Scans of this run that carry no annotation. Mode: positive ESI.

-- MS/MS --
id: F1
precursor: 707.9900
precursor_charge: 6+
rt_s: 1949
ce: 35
635.3949 [738],
685.1154 [800],
688.1703 [815],
693.4241 [1062],
696.4691 [548],
778.1111 [587],
782.6465 [905],
788.3719 [3054],
798.6069 [772],
802.1427 [7500],
802.8062 [800],
805.7507 [3965],
818.2770 [664],
819.9745 [1754],
821.9049 [9180],
822.8171 [624],
823.6750 [1058],
825.5206 [5039],
842.4435 [655],
866.2339 [3821],
1002.3311 [10000],
1006.8712 [4736],
1882.3348 [2954],
1889.6023 [4070],
1921.4402 [572],
1923.1718 [9194],
1948.1100 [651],
1949.6886 [6167],
1958.2455 [638],
1970.5271 [1964],
1973.1801 [969],
1986.3353 [4233],
1990.7179 [716],
1991.4719 [724],
1992.5516 [2554],
1999.7675 [1653]

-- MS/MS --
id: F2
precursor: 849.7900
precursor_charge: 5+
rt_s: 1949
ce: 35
799.5111 [479],
802.3532 [2856],
805.8137 [670],
806.4445 [696],
816.4999 [781],
818.5928 [828],
819.9490 [920],
822.0721 [2367],
823.4741 [468],
825.3730 [495],
826.0893 [1010],
837.2831 [465],
838.3630 [629],
953.3797 [602],
985.3583 [3569],
998.3057 [964],
1002.4414 [4194],
1003.4370 [572],
1006.9112 [5601],
1022.8370 [1443],
1024.2932 [493],
1027.2229 [3914],
1027.9082 [897],
1031.1990 [1194],
1031.9181 [10000],
1097.7015 [475],
1116.7299 [676],
1154.5516 [649],
1817.0372 [666],
1922.6691 [1197],
1972.1415 [584],
1980.1215 [1212],
1983.2347 [1050],
1986.9344 [1472],
1991.1823 [2111],
1997.2518 [759]

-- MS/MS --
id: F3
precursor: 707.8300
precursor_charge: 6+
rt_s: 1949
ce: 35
615.3751 [429],
693.1080 [467],
760.1352 [475],
788.3207 [1377],
802.1196 [3230],
805.7684 [2585],
818.2216 [515],
819.7982 [964],
821.8213 [3337],
822.7034 [791],
825.4724 [3367],
829.2667 [537],
866.2996 [1274],
1002.2341 [3232],
1006.7870 [3193],
1857.3370 [2064],
1881.9398 [1196],
1937.0228 [652],
1941.3210 [635],
1942.6610 [887],
1944.1027 [690],
1946.9806 [784],
1953.6389 [815],
1957.7328 [1437],
1963.8151 [1081],
1967.5349 [568],
1972.4344 [641],
1975.8009 [938],
1976.9530 [1622],
1981.5154 [1028],
1983.7273 [1263],
1989.5736 [489],
1993.2924 [1514],
1995.9728 [1763],
1997.0123 [4500],
1998.7179 [10000]

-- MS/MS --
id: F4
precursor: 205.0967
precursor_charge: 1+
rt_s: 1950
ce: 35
188.0460 [10000]

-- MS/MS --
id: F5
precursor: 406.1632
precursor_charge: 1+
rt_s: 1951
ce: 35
259.0881 [10000],
277.0937 [1711]

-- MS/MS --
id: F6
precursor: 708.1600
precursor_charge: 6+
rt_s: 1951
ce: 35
639.1476 [876],
682.8116 [1081],
684.9351 [1765],
788.4722 [3340],
802.1757 [7051],
805.7348 [2878],
816.4315 [1293],
818.5096 [2119],
820.2751 [1093],
822.0572 [10000],
823.8373 [1729],
825.7284 [4021],
837.7422 [1232],
866.5247 [2343],
1002.4037 [8418],
1003.1815 [915],
1006.8853 [5518],
1869.2522 [842],
1883.2010 [1175],
1904.0150 [1444],
1933.0012 [3757],
1937.8528 [2153],
1948.4027 [1594],
1950.0692 [1866],
1950.7604 [1931],
1953.5730 [842],
1954.8322 [1705],
1958.1589 [9399],
1975.8982 [3699],
1976.6047 [3596],
1977.6898 [3752],
1978.7997 [1321],
1986.7631 [5557],
1994.9084 [2146],
1996.0438 [879],
1999.0140 [806]

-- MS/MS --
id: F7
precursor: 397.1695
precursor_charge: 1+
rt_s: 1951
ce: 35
152.9080 [348],
162.9424 [498],
188.0061 [451],
245.8587 [528],
249.7643 [302],
306.9562 [1212],
309.8349 [579],
350.8613 [609],
361.0376 [3940],
367.2479 [778],
373.7790 [892],
379.1754 [10000]

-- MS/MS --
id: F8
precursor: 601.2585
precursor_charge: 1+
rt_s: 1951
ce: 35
188.0699 [3767],
204.9718 [10000],
206.0236 [2493],
361.1426 [561],
379.0555 [1082],
472.1466 [527],
509.3701 [353],
537.3650 [725],
552.4432 [337],
557.2453 [316],
570.3598 [781],
584.4379 [629],
593.3361 [437]

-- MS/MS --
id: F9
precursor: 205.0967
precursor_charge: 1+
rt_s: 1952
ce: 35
188.0351 [10000]

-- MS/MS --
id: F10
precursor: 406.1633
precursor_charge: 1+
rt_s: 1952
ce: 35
259.1994 [10000],
277.0763 [1466]

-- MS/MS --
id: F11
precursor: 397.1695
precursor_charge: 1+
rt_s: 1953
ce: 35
160.8946 [354],
163.1046 [411],
205.1653 [356],
214.0621 [334],
260.1956 [421],
269.1718 [340],
299.7916 [439],
306.7498 [574],
315.9300 [309],
322.8228 [526],
335.3261 [879],
337.8721 [448],
351.2698 [440],
355.8954 [1908],
361.3766 [603],
366.0583 [402],
369.1828 [406],
378.9718 [10000],
379.9228 [786],
386.3063 [861]

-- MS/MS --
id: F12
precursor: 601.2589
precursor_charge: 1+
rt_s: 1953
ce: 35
188.1055 [3047],
189.0540 [927],
205.0173 [10000],
206.0238 [1553],
379.0662 [633],
391.6605 [331],
396.9241 [486],
499.5865 [372],
504.2625 [349],
513.0345 [333],
549.5582 [337],
550.8402 [485],
553.4803 [374],
557.6457 [1002],
560.1558 [483],
569.6777 [366],
572.1013 [412],
574.5222 [612],
584.7907 [326],
586.4353 [598],
590.9601 [309],
593.2369 [1077]

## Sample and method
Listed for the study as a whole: food metagenome, blank sample
Mass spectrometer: LTQ-FT (Thermo Fisher Scientific)
Run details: food: Tofu; organism: food metagenome
Dataset: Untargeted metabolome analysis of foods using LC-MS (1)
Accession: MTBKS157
